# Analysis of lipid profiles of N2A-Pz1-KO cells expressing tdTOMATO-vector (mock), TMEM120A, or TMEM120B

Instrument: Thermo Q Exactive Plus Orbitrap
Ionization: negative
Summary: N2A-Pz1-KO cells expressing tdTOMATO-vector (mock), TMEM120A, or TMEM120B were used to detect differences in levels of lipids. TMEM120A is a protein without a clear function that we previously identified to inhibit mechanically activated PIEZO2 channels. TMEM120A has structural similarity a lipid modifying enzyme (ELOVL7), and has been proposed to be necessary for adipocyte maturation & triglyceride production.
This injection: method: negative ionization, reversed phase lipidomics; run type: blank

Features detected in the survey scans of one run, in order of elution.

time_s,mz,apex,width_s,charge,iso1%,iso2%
842,429.0534,4.7e4,5,-,-,-
842,870.6265,4.1e4,16,1,59,-
842,365.1759,2.4e4,16,-,-,-
842,369.1273,2.3e4,23,-,-,-
842,213.0382,2.2e4,27,-,-,-
842,509.4575,2.1e4,22,-,-,-
843,429.3758,4.3e4,15,-,-,-
843,820.6095,3.5e4,10,-,-,-
843,489.3943,2.1e4,4,-,-,-
843,422.2137,1.9e4,24,-,-,-
844,621.4740,3.0e4,10,-,-,-
844,408.1908,2.7e4,4,-,-,-
844,531.3642,2.7e4,8,-,-,-
844,213.0150,2.0e4,5,-,-,-
844,449.3614,8.2e4,11,-,-,-
844,257.2399,6.1e4,6,-,-,-
844,541.5199,4.6e4,10,-,-,-
844,468.4141,2.8e4,10,-,-,-
845,555.3846,4.7e4,10,-,-,-
845,702.5176,2.1e4,8,-,-,-
845,242.0562,2.0e4,24,-,-,-
845,821.6128,1.9e4,12,-,-,-
845,517.0291,1.9e4,24,-,-,-
846,429.0535,5.8e4,8,-,-,-
846,473.3827,2.8e4,9,-,-,-
846,715.5660,2.2e4,13,-,-,-
846,299.2228,2.2e4,34,-,-,-
846,762.4768,1.9e4,6,-,-,-
846,593.0605,3.0e4,34,-,-,-
846,269.1010,2.6e4,26,-,-,-
846,202.9399,2.3e4,9,-,-,-
846,466.3105,2.1e4,8,-,-,-
847,556.5396,4.9e4,14,-,-,-
847,531.4394,4.1e4,11,-,-,-
847,830.6300,3.0e4,15,-,-,-
847,235.0064,2.1e4,6,-,-,-
847,299.1491,2.1e4,13,-,-,-
847,313.2386,2.0e4,48,-,-,-
847,700.4830,2.0e4,27,-,-,-
847,343.1762,1.9e4,18,-,-,-
847,579.3940,7.4e4,35,1,42,-
847,928.6285,3.0e4,16,-,-,-
847,556.3880,2.1e4,10,-,-,-
848,647.5734,4.4e4,8,-,-,-
848,768.5579,4.1e4,12,1,54,-
848,444.9728,3.3e4,8,-,-,-
848,745.5592,6.1e4,12,-,-,-
848,582.3683,2.3e4,17,-,-,-
848,247.0203,1.9e4,6,-,-,-
849,257.2399,6.6e4,7,-,-,-
849,519.4394,3.8e4,9,-,-,-
849,557.4766,3.2e4,11,-,-,-
849,752.5629,2.5e4,11,-,-,-
850,269.1759,2.0e4,22,-,-,-
851,826.5601,2.9e4,11,-,-,-
851,604.4582,2.6e4,10,-,-,-
851,569.5152,2.3e4,10,-,-,-
851,201.9410,2.1e4,20,-,-,-
851,533.4550,7.0e4,11,1,37,-
851,728.5611,2.9e4,12,-,-,-
851,624.9199,2.3e4,10,-,-,-
852,513.4695,2.7e4,11,1,46,-
852,256.9342,2.2e4,13,-,-,-
852,487.4287,2.1e4,11,-,-,-
852,356.2807,3.4e4,12,-,-,-
853,429.0538,6.7e4,12,-,-,-
853,482.4296,2.8e4,17,-,-,-
853,239.0957,3.1e4,16,-,-,-
853,426.9946,2.4e4,40,-,-,-
854,894.6240,3.6e4,6,-,-,-
854,746.5621,2.1e4,13,-,-,-
854,215.1653,2.6e4,45,-,-,-
854,316.0748,2.2e4,12,-,-,-
855,463.3769,3.8e4,10,-,-,-
855,522.3224,2.1e4,25,-,-,-
855,299.1491,1.9e4,3,-,-,-
856,681.5328,3.2e4,16,-,-,-
856,443.3914,2.9e4,9,-,-,-
856,605.9072,2.0e4,4,-,-,-
858,807.6337,2.5e4,13,-,-,-
858,621.4893,3.5e4,10,1,34,-
858,447.9595,2.5e4,28,-,-,-
858,241.0696,2.3e4,66,-,-,-
859,695.5482,4.3e4,11,-,-,-
859,239.0957,3.1e4,6,-,-,-
859,770.5732,2.6e4,13,1,55,-
859,710.5671,2.4e4,24,-,-,-
859,402.9907,2.0e4,29,-,-,-
859,686.5942,2.0e4,13,-,-,-
859,286.0391,8.5e4,13,-,-,-
859,600.5323,4.5e4,9,-,-,-
859,338.9372,3.1e4,33,-,-,-
859,234.1582,1.9e4,5,-,-,-
860,225.0620,5.8e4,71,-,-,-
860,806.6304,4.6e4,14,-,-,-
860,833.6490,3.7e4,8,-,-,-
860,511.0574,5.2e4,82,-,-,-
860,547.4706,2.6e4,12,-,-,-
861,601.5254,4.1e4,9,1,49,-
861,625.5802,3.5e4,11,-,-,-
861,534.0191,2.9e4,22,-,-,-
861,696.5517,2.4e4,15,-,-,-
861,403.0002,2.1e4,6,-,-,-
861,832.6456,4.6e4,13,-,-,-
862,429.0539,6.0e4,6,-,-,-
862,730.5768,7.3e4,9,-,-,-
862,685.5905,4.2e4,13,-,-,-
862,400.9530,2.7e4,8,-,-,-
862,537.4886,2.3e4,11,-,-,-
863,723.5792,2.8e4,25,-,-,-
863,509.9749,1.9e4,8,-,-,-
863,665.3550,1.9e4,13,-,-,-
864,257.2400,6.5e4,13,-,-,-
864,369.9973,2.0e4,24,-,-,-
865,495.4418,4.8e4,16,1,33,-
865,401.1302,2.4e4,13,-,-,-
866,429.0532,5.5e4,5,1,42,-
866,731.5801,3.0e4,10,-,-,-
866,509.4574,2.5e4,26,-,-,-
867,457.4070,3.0e4,10,-,-,-
867,408.1908,1.9e4,25,-,-,-
867,323.0069,2.7e4,4,-,-,-
868,463.4521,5.5e4,19,-,-,-
868,874.6524,2.7e4,24,-,-,-
868,717.5816,2.1e4,22,-,-,-
868,709.5638,3.3e4,23,-,-,-
869,429.0533,6.1e4,6,-,-,-
869,477.3926,5.3e4,11,-,-,-
869,359.1840,2.1e4,9,-,-,-
869,583.5672,5.2e4,12,1,37,-
869,394.9759,2.2e4,8,-,-,-
869,225.1861,2.1e4,10,-,-,-
870,424.9974,6.5e4,76,-,-,-
870,480.3259,2.0e4,3,-,-,-
871,253.1447,3.5e4,37,-,-,-
871,207.0125,2.5e4,5,-,-,-
871,257.0148,1.9e4,26,-,-,-
871,478.4710,5.5e4,13,-,-,-
871,738.5980,3.5e4,12,-,-,-
871,493.4905,2.8e4,4,-,-,-
872,597.5827,8.0e4,13,1,51,-
872,611.5625,2.2e4,17,-,-,-
873,239.1290,7.4e4,51,-,-,-
873,464.4554,2.3e4,18,-,-,-
873,455.1874,2.0e4,8,-,-,-
873,627.5210,2.8e4,12,-,-,-
873,283.2280,2.2e4,6,-,-,-
873,411.3480,2.2e4,19,-,-,-
873,257.1394,2.2e4,4,-,-,-
873,464.0152,2.1e4,28,-,-,-
874,737.5946,6.4e4,13,-,-,-
874,286.0391,6.3e4,21,-,-,-
874,561.4868,3.9e4,11,-,-,-
874,279.1636,3.3e4,37,-,-,-
874,694.9581,2.3e4,53,-,-,-
874,545.3304,2.0e4,9,-,-,-
874,900.6727,2.0e4,12,-,-,-
875,575.5022,5.2e4,12,-,-,-
875,529.4752,2.9e4,8,-,-,-
875,591.2892,2.3e4,12,-,-,-
875,785.6093,2.0e4,13,-,-,-
875,507.0004,3.1e4,47,-,-,-
875,242.0824,2.0e4,5,-,-,-
876,573.4865,3.4e4,13,-,-,-
876,213.0382,2.5e4,31,-,-,-
876,555.5167,2.1e4,9,-,-,-
876,327.1911,2.0e4,7,-,-,-
876,429.0542,5.9e4,20,-,-,-
876,576.5055,3.3e4,8,-,-,-
876,487.0129,2.8e4,53,-,-,-
877,408.1908,2.3e4,3,-,-,-
878,243.9531,3.2e4,74,-,-,-
878,473.2827,2.2e4,22,-,-,-
878,225.1861,2.2e4,11,-,-,-
878,454.9908,2.2e4,8,-,-,-
879,239.0957,5.4e4,12,-,-,-
879,655.5827,3.2e4,12,-,-,-
879,256.9342,2.4e4,18,-,-,-
880,654.5791,7.3e4,10,-,-,-
880,314.0820,7.3e4,55,1,27,27
880,382.1306,2.2e4,19,-,-,-
881,224.0280,5.6e4,48,-,-,-
881,303.1450,1.9e4,8,-,-,-
881,401.1302,1.9e4,4,-,-,-
881,394.1752,2.8e4,42,-,-,-
881,313.1916,2.3e4,25,-,-,-
881,383.1748,2.2e4,7,-,-,-
881,302.9940,1.9e4,7,-,-,-
881,257.0516,1.9e4,13,-,-,-
882,475.1748,4.0e4,3,-,-,-
882,627.5607,3.3e4,15,1,57,-
882,257.2399,7.4e4,16,-,-,-
882,279.1636,3.6e4,16,-,-,-
882,751.6120,3.0e4,9,-,-,-
882,537.4884,2.6e4,10,-,-,-
882,745.6125,2.2e4,14,-,-,-
882,229.1081,2.0e4,6,-,-,-
883,257.8192,2.8e4,6,-,-,-
883,275.0401,2.6e4,17,-,-,-
883,431.8741,2.0e4,7,-,-,-
